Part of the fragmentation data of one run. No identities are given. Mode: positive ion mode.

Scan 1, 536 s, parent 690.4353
strong (>30%): 435.2832 549.4867 550.4896 551.5018 552.5085 607.4327 608.4365 629.4128 630.4161 687.4323 688.4507 690.4347
medium (5-30%): 495.3102 577.3137

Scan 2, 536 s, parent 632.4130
strong (>30%): 632.4122
medium (5-30%): 308.1494 361.2288 460.2686 461.2690 464.2396 520.2856 521.2906 572.3932 575.3492 576.3781 629.4089 630.4054 630.4771

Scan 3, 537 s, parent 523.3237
strong (>30%): 523.3240
medium (5-30%): 107.0457 121.0672 150.0904 163.1114 218.1161 264.1211 265.1247 283.2643 391.2579 411.1982 462.3152 520.3145 521.3117

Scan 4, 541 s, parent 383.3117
strong (>30%): 383.3109
medium (5-30%): 85.0766 95.0877 97.0635 121.0638 121.0987 135.1135 184.8804 239.2019 255.2410 297.2899 310.3246 325.3256 368.3896

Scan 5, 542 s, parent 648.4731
strong (>30%): 87.0419 108.0827 175.1338 204.1525 645.4417 646.4367
medium (5-30%): 124.0789 137.1064 166.1313 176.1392 302.2142 361.2203 362.0717 425.3160

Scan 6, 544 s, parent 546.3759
strong (>30%): 434.2506 544.3638 546.3730
medium (5-30%): 276.1585 304.1530 322.1599 332.2154 378.2252 419.2997 431.2530 435.2527 437.2202 516.3665 543.3702

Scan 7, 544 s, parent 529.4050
strong (>30%): 529.4082
medium (5-30%): 47.9362 138.0528 155.0834 183.0633 207.0884 211.0561 212.1245 225.0689 225.1186 418.2582 420.2363 473.2613 527.3472

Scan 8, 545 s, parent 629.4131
strong (>30%): 290.1385 308.1477 421.2573 460.2600 572.3954 629.4142
medium (5-30%): 218.1533 234.1508 272.1317 315.2020 335.2104 515.3145 518.2776 627.4372

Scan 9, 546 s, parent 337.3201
strong (>30%): 224.1278
medium (5-30%): 136.1107 140.0734 150.0883 152.1015 152.9830 165.0871 168.0994 183.0123 187.1012 188.1005 196.1795 273.2220 306.1370

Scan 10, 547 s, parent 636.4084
strong (>30%): 576.3874 577.3873 633.4095 636.4067
medium (5-30%): 288.1638 312.1382 334.1646 461.2765 464.2619 503.2785 520.3229 522.3113 554.4102 555.3920

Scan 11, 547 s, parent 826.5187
strong (>30%): 826.5161
medium (5-30%): 252.8807 330.7738 358.1902 370.2316 378.2654 379.1784 387.2221 582.4054 606.3366 719.5095 822.4722 823.5173 824.5056

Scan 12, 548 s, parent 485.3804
strong (>30%): 485.3816
medium (5-30%): 153.0862 163.1083 175.0331 184.8942 223.1843 272.9854 309.1670 337.2334 353.2560 436.7003 470.3990 482.2782 483.3710

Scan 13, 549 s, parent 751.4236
strong (>30%): 293.1682 398.1919 751.4255
medium (5-30%): 141.0444 242.2805 269.1038 284.1196 297.1508 367.1473 369.2263 629.3923 685.4512 748.4957 749.5300

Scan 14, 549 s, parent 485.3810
strong (>30%): 485.3805
medium (5-30%): 305.1635 309.1690 482.2460
weak (<5%): 103.1370 134.0642 148.0805 191.1443 194.1020 211.0870 306.1610 458.3397 459.8987 483.3398

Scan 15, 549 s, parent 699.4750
strong (>30%): 273.1837 334.1616 699.4755
medium (5-30%): 117.0889 157.1028 186.1226 215.1418 233.1730 302.1970 331.2296 352.1729 464.2998 561.3944 621.4393

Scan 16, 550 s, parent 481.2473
strong (>30%): 159.0794 481.2486
medium (5-30%): 113.0933 131.0828 143.0921 156.1836 157.0635 171.0785 202.1237 208.1341 331.1641 335.9384 425.1894 478.3216

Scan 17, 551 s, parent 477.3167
strong (>30%): 159.0793 365.1901 477.3153
medium (5-30%): 131.0868 174.0740 196.0926 204.0896 235.0872 286.1600 313.1594 331.1625 363.1750 403.2042 475.1984

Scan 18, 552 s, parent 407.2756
strong (>30%): 183.0247 295.1500 407.2776
medium (5-30%): 111.0770 114.8909 122.8815 146.0312 177.0849 184.0293 185.0262 232.1278 279.1913 296.1490 332.2172

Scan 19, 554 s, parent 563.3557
strong (>30%): 239.0889 448.2645 451.2248 560.3931 561.3931 563.3575
medium (5-30%): 161.1287 336.1364 337.0863 449.2143 452.2301 503.3259 504.3462 561.3361

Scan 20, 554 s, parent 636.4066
strong (>30%): 219.1760 554.4075 636.4067
medium (5-30%): 352.1728 391.2590 465.2729 524.2750 525.2920 576.3858 583.3605 633.4078 633.4727 633.4883 634.3998

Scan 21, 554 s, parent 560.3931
strong (>30%): 560.3888
medium (5-30%): 133.0624 167.0697 239.0885 304.1952 318.1797 336.1400 345.2116 401.2751 448.2657 448.3137 449.2090 449.2690 451.2278

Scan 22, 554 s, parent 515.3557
strong (>30%): 167.0667 195.0619 213.0744 515.3567
medium (5-30%): 109.1039 121.0631 135.1158 139.0761 149.0577 151.0404 165.0561 186.0798 193.0486 272.1973

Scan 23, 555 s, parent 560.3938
strong (>30%): 286.1801 560.3909
medium (5-30%): 211.0956 239.0877 285.1959 318.1290 345.2196 401.2772 447.2841 448.2661 449.2187 450.2422 452.2566 558.3760

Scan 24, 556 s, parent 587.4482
strong (>30%): 587.4460
medium (5-30%): 111.0414 115.0700 117.0919 121.1031 123.1153 143.8867 226.9507 237.0269 238.1116 247.2064 273.1985 459.2847 478.2419

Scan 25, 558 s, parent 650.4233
strong (>30%): 456.2931 478.2737 568.4188 590.4034 650.4226
medium (5-30%): 284.1482 312.2117 326.1602 345.1729 396.2709 457.3006 569.4241 591.4028 648.4125

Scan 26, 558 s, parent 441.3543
strong (>30%): 441.3556
medium (5-30%): 99.0458 107.0465 121.0507 125.0197 156.0966 165.0638 167.0348 205.1620 213.1136 219.1079 246.1293 299.2608 406.4308

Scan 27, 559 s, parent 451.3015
strong (>30%): 339.1770 451.3017
medium (5-30%): 105.0027 109.1018 298.1612 315.2467 337.1595 340.1598 355.8795 367.3258 393.2338 418.2256 422.0967 449.2825

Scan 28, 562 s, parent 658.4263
strong (>30%): 658.4263
medium (5-30%): 207.1294 208.1024 256.0807 277.1019 290.1678 374.1527 424.2682 488.3037 494.8178 495.2690 546.3034 600.4262 656.4102

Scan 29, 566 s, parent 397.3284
strong (>30%): 397.3276
medium (5-30%): 93.0671 107.0889 158.9510 173.0949 184.8861 207.1574 227.2027 286.7023 296.3040 307.0524 311.2924 341.1804 371.2307

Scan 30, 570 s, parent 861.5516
strong (>30%): 415.1719 416.1790 471.2372 527.2996 528.3044 581.2385 637.2990
medium (5-30%): 472.2460 563.2300 619.2903 675.3624 676.3548 731.4122 859.5565

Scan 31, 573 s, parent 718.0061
strong (>30%): 175.1342 288.1592 334.1645 336.1775 447.2914 575.4980 576.5082 577.5184 578.5196 621.4244 658.4293 716.4362
medium (5-30%): 714.4721 715.4707

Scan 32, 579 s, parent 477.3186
strong (>30%): 477.3180
medium (5-30%): 153.0546 243.1931 253.0674 365.1936 366.1929 417.2964
weak (<5%): 141.0868 181.1213 207.1735 305.1681 311.2971 322.2341 419.3073

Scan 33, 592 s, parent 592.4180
strong (>30%): 190.1222 199.1271 286.1460 332.2230 378.2287 592.4190
medium (5-30%): 201.1407 227.1031 245.1137 263.1166 287.1440 308.1487 360.2144 531.3806

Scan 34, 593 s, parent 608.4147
strong (>30%): 276.1574 322.1637 336.1784 434.2896 494.3105 496.2808 606.4321 608.4190
medium (5-30%): 258.1512 278.1422 351.2614 380.2174 495.3088 605.4082

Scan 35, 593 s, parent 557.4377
strong (>30%): 557.4380
medium (5-30%): 189.1144 205.1670 234.1099 252.1228 289.1900 317.1852 386.2295 446.2474 498.3539 499.3514 555.4119
weak (<5%): 120.0824 271.1768

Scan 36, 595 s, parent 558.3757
strong (>30%): 252.1195 386.2287 417.2951 498.3535 555.4200 558.3741
medium (5-30%): 234.1152 239.0514 274.1059 303.1622 335.1891 387.2346 448.2809 500.3591

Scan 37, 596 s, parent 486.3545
strong (>30%): 374.2295 486.3547
medium (5-30%): 111.0821 181.0860 244.0967 262.1048 331.1921 375.2309
weak (<5%): 121.0953 125.0996 155.0525 176.0679 223.1245 374.2809

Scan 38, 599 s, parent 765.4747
strong (>30%): 765.4767
medium (5-30%): 265.1043 283.1161 284.1218 295.1789 335.1492 339.1800 577.4549 663.4871 705.4541 761.5026 761.5858 762.5021 763.4609

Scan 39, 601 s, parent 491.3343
strong (>30%): 491.3341
medium (5-30%): 191.1604 272.1353 285.8008 362.2196 364.2960 379.2075 380.2513 381.2017 451.3022 480.4245 488.3654 489.3459 489.3849

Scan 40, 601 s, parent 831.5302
strong (>30%): 831.5339
medium (5-30%): 291.1253 326.1715 365.1555 375.3133 637.4119 660.4705 749.5311 771.5143 772.5059 773.5176 827.5276 828.5327 829.5374

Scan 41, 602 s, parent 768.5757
strong (>30%): 247.0948 283.1195 663.4954 664.4980 765.4783 766.4854
medium (5-30%): 117.0902 265.1084 340.1814 379.2242 477.3247 551.3751 577.4582 665.5005

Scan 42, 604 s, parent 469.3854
strong (>30%): 469.3869
medium (5-30%): 198.9648 417.3899
weak (<5%): 139.0754 149.0573 162.9055 195.0647 210.1499 233.2234 313.2918 345.2838 402.1509 420.8411 467.3402

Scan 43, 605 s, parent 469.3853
strong (>30%): 469.3861
weak (<5%): 95.0877 137.0941 153.0565 198.9734 240.8034 273.0212 276.0912 302.0045 305.0523 331.2038 394.0504 446.8111 467.3792

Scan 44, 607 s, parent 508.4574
strong (>30%): 52.9322 72.9869 89.0617 97.1078 124.1211 133.0858 259.0123 282.1292 434.3561 466.3074 486.1714 494.7653 505.3485 506.3279

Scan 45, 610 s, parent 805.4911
strong (>30%): 415.1756 416.1784 471.2387 527.3020 528.3043
medium (5-30%): 149.0591 163.1131 267.1217 472.2414 563.2281 564.2321 581.2389 675.3563 731.4160

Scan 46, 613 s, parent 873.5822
strong (>30%): 873.5816
medium (5-30%): 236.1992 319.1213 390.2389 413.2175 621.5189 761.4663 771.7071 791.5783 813.5645 813.6699 814.5665 831.5787 871.5773

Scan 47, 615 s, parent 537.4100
strong (>30%): 537.4125
medium (5-30%): 86.0935 133.1014 255.1537 255.1805 256.1548 282.2793 299.3031 324.1375 335.2025 362.2290 481.2650 534.3285 534.4082

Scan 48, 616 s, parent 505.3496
strong (>30%): 393.2229 505.3476
medium (5-30%): 169.0460 193.1200 195.1142 283.1334 326.6825 337.1126 395.2400 396.2413 405.2334 457.2783 503.2877 503.3873

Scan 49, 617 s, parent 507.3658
strong (>30%): 507.3657
medium (5-30%): 211.0629 319.2379 395.2386 396.2409 505.3495
weak (<5%): 146.9218 149.0208 290.2748 393.2211 393.3331 394.2276 398.8405 467.3171

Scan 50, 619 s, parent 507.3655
strong (>30%): 507.3622
medium (5-30%): 101.0442 142.9419 201.1106 270.8743 281.0926 287.3457 346.7995 393.2184 395.2399 495.0884 504.4478 505.2876 505.3408

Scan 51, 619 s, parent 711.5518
strong (>30%): 308.1477 309.1551 610.4675
medium (5-30%): 225.0719 262.1381 290.1388 293.1765 368.2030 382.2227 480.3307 707.4839 708.4929 709.5157 711.5485

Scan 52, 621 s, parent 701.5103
strong (>30%): 228.0863 701.5076
medium (5-30%): 177.1252 193.0431 221.0806 237.1102 249.0773 267.0847 268.0940 285.0970 346.2558 398.2216 563.4981 698.9584

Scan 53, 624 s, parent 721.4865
strong (>30%): 721.4869
medium (5-30%): 54.9115 244.1418 246.1532 285.0955 521.3980 549.3463 588.5092 610.3669 655.4174 661.4600 662.4577 718.4825 719.4824

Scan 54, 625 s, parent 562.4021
strong (>30%): 307.1099 310.3066 363.1714 364.1716 419.2332
medium (5-30%): 251.0467 276.1222 308.1097 420.2354 421.2929 475.3012 559.2913 559.5135 560.3902

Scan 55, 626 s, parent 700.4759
strong (>30%): 697.5103 700.4742
medium (5-30%): 249.0708 256.1299 267.0827 292.1534 302.1385 320.1514 585.3939 588.3531 640.4527 641.4525 698.4449 698.5193

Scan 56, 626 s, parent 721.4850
strong (>30%): 719.4777 721.4801
medium (5-30%): 261.1402 286.0974 392.2796 549.3369 550.4108 577.5210 609.3545 657.4237 659.4413 661.4640 717.5093 718.5024

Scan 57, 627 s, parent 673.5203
strong (>30%): 602.4398 673.5240
medium (5-30%): 157.1242 201.1187 228.0905 294.1325 329.3792 491.3438 517.7498 603.4359 610.4672 652.4204 670.4415 671.4202

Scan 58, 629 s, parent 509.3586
strong (>30%): 509.3572
medium (5-30%): 88.0786 123.1154 241.1121 253.2442 341.1911 363.3137 397.2390 398.2446 436.3427 463.1787 469.3127 469.3593 507.3540

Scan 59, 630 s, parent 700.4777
strong (>30%): 700.4755
medium (5-30%): 302.1410 320.1467 321.1589 588.3538 589.3807 640.4561 641.4622 697.5144 698.4522 698.5189 698.9513
weak (<5%): 416.2089 528.3321

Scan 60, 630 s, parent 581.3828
strong (>30%): 581.3796
medium (5-30%): 163.1067 179.0247 189.0863 218.1116 264.1255 267.1069 281.2880 282.2728 320.2620 469.2637 470.2698 520.4054 579.3896

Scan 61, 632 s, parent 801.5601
strong (>30%): 801.5539
medium (5-30%): 311.1174 346.2293 377.7048 380.2009 440.2512 472.3219 569.4905 608.4185 635.4382 741.5351 742.5396 799.5506 800.0242

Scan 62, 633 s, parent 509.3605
strong (>30%): 397.2351 509.3610
medium (5-30%): 398.2385 399.2411
weak (<5%): 151.8294 201.1189 243.2902 285.1256 285.7302 287.1163 400.8196 469.4033 470.3686 504.3715

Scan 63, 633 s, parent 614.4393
strong (>30%): 502.3120 614.4371
medium (5-30%): 221.0418 253.1093 299.2971 372.1794 390.1857 391.1866 447.2527 457.1702 503.3188 574.3098 611.8973 612.3976

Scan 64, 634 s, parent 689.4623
strong (>30%): 689.4612
medium (5-30%): 263.1282 306.2000 309.1314 577.3379 578.3368 626.4344 686.4579 687.4559 687.4944 687.5463
weak (<5%): 310.1377 517.3191 580.3809

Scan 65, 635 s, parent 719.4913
strong (>30%): 185.1055 206.1413 276.8423 519.3644 679.5258 715.4692 716.5135 717.5047
medium (5-30%): 113.0028 268.1724 521.3922 550.3611 577.5225 578.5105

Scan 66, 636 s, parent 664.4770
strong (>30%): 552.3517 664.4784
medium (5-30%): 87.0466 262.1380 283.2572 290.2063 334.2017 396.2354 397.2376 492.3391 508.3662 553.3508 661.4769 662.4961

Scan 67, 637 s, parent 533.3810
strong (>30%): 282.2786 378.2989 421.2552 533.3815
medium (5-30%): 211.1318 219.1689 220.1708 266.1789 281.2946 355.1146 379.3072 421.2951 531.3499 531.4244

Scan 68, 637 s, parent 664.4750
strong (>30%): 396.2289 552.3444 664.4756
medium (5-30%): 280.1541 346.2768 363.1747 392.2698 448.3448 493.3316 508.3631 509.3672 551.3174 661.4827 662.4831

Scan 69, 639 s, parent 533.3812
strong (>30%): 378.2993 533.3837
medium (5-30%): 111.0773 158.9638 191.1749 211.1308 244.9804 248.1653 266.1726 267.1737 282.2790 299.3053 421.2539 530.8284

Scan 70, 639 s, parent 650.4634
strong (>30%): 647.4432 648.4429 650.4601
medium (5-30%): 216.9328 260.1338 277.1896 316.2226 319.2950 421.2978 441.3786 520.3281 535.3179 538.3159 548.3992

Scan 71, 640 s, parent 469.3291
strong (>30%): 469.3299
medium (5-30%): 175.0331 189.0176 189.0449 189.1625 199.0662 215.2493 245.1886 329.1709 332.2256 334.9556 411.2830 427.3045 467.3651

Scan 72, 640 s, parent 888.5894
strong (>30%): 888.5912
medium (5-30%): 158.9586 208.8835 214.0493 321.1729 337.1223 421.2606 559.5389 824.5881 827.5613 880.8587 885.6100 886.5690 886.6296

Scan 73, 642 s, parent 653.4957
strong (>30%): 653.4934
medium (5-30%): 64.9328 68.0087 161.0936 297.0881 362.8026 371.2327 408.2434 437.2612 462.2980 485.3915 538.3277 650.4609 651.4685

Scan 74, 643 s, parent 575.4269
strong (>30%): 295.1888 575.4269
medium (5-30%): 246.1295 279.1818 296.2046 349.1615 417.2631 524.1115 533.3771 572.4860 573.3621 573.4131 573.4465 573.5016

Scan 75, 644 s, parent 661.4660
strong (>30%): 278.1411 334.2033 440.2264 492.3309 552.3512 659.4444 661.4638
medium (5-30%): 260.1248 290.2032 336.2151 396.2372 508.3604 549.3453 553.3546

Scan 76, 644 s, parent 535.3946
strong (>30%): 282.2761 533.3758 535.3932
medium (5-30%): 165.0887 171.8487 191.1765 281.2924 283.2800 299.3013 312.2596 423.2684 424.2710 449.4185 482.7519

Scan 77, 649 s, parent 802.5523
strong (>30%): 802.5521
medium (5-30%): 86.0939 87.0502 237.1065 284.1270 303.1481 330.1313 348.1524 400.2081 422.2144 430.2982 741.5567 746.4821 801.0270

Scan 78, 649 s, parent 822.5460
strong (>30%): 283.1178 761.5226 819.5252 820.5448 822.5438
medium (5-30%): 125.0623 215.1419 343.9775 525.3378 648.4068 700.5038 760.5201 818.5725 818.6310

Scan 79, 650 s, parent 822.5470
strong (>30%): 283.1167 818.5674 819.5262 820.5408 822.5472
medium (5-30%): 237.1214 265.1055 282.1033 293.1803 323.1409 545.3581 759.4918 760.5244 761.5220

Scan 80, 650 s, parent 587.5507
strong (>30%): 587.5540
medium (5-30%): 184.8811 188.0518 206.0806 239.1600 240.1723 244.8469 325.1583 380.9621 416.0915 417.2765 459.3201 460.3239 585.4771

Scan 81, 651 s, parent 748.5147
strong (>30%): 157.1196 235.1655 748.5064
medium (5-30%): 138.8974 206.1356 264.1787 279.0896 294.2209 326.8849 334.1237 343.2000 744.5311 745.5161 746.5176

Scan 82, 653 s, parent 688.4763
strong (>30%): 576.3538 688.4781
medium (5-30%): 157.0997 164.0826 223.0572 301.1390 412.2845 444.1860 464.2346 464.3104 633.4432 635.4479 685.4412 686.4610

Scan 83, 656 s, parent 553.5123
strong (>30%): 313.2487 314.2540 553.5138
medium (5-30%): 163.0328 176.1051 263.2553 264.2616 312.2452 315.2413 316.2399 550.7499 551.4796 551.7549
weak (<5%): 375.4485

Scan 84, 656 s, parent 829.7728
strong (>30%): 825.7884 826.7870 829.7698
medium (5-30%): 87.0656 164.1338 310.2083 505.6140 545.5162 553.5143 636.5953 706.3069 752.7361 804.7647 827.7902

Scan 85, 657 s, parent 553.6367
strong (>30%): 313.3188 553.6359
medium (5-30%): 263.3124 314.3220 550.8749
weak (<5%): 315.3210

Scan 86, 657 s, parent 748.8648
strong (>30%): 748.8646
medium (5-30%): 576.6393 666.8224 688.8177 689.8181
weak (<5%): 228.1873 241.1803 313.3211 506.5648 554.6455 555.6519 689.9195 745.8763 746.8368

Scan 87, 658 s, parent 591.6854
strong (>30%): 588.8186 589.6179 589.7142 589.8203 591.6829
medium (5-30%): 239.2685 255.1641 258.2576 284.2257 367.3361 367.3829 403.4504 479.5092 589.2968

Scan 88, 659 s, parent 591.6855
strong (>30%): 588.8106 591.6838
medium (5-30%): 144.1391 159.0690 239.2711 313.3383 367.3362 400.4319 435.4952 479.5127 480.5051 531.6721 589.6382 589.8090

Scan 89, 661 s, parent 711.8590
strong (>30%): 368.3715 711.8560
medium (5-30%): 237.1779 263.2099 279.2798 290.2724 335.3694 336.2962 369.3844 372.4194 498.5666 595.6769 671.6886 708.8477

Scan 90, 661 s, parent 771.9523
strong (>30%): 340.3613 382.3936 452.5353 512.5840 513.5876 666.8300
medium (5-30%): 211.1477 400.4189 470.5558 554.6517 596.6717 667.8307 668.4777 769.8793

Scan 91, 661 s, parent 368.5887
strong (>30%): 118.8744 135.1716 153.1249 175.1400 185.2336 200.1973 258.2643 290.3091 325.1590 329.3965 359.1708

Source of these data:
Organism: Staphylococcus aureus
Mass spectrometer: maXis
Preparation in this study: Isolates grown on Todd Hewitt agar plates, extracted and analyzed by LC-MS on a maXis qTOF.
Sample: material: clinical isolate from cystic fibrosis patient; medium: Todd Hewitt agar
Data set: CF Strains Todd Hewitt Agar
Accession: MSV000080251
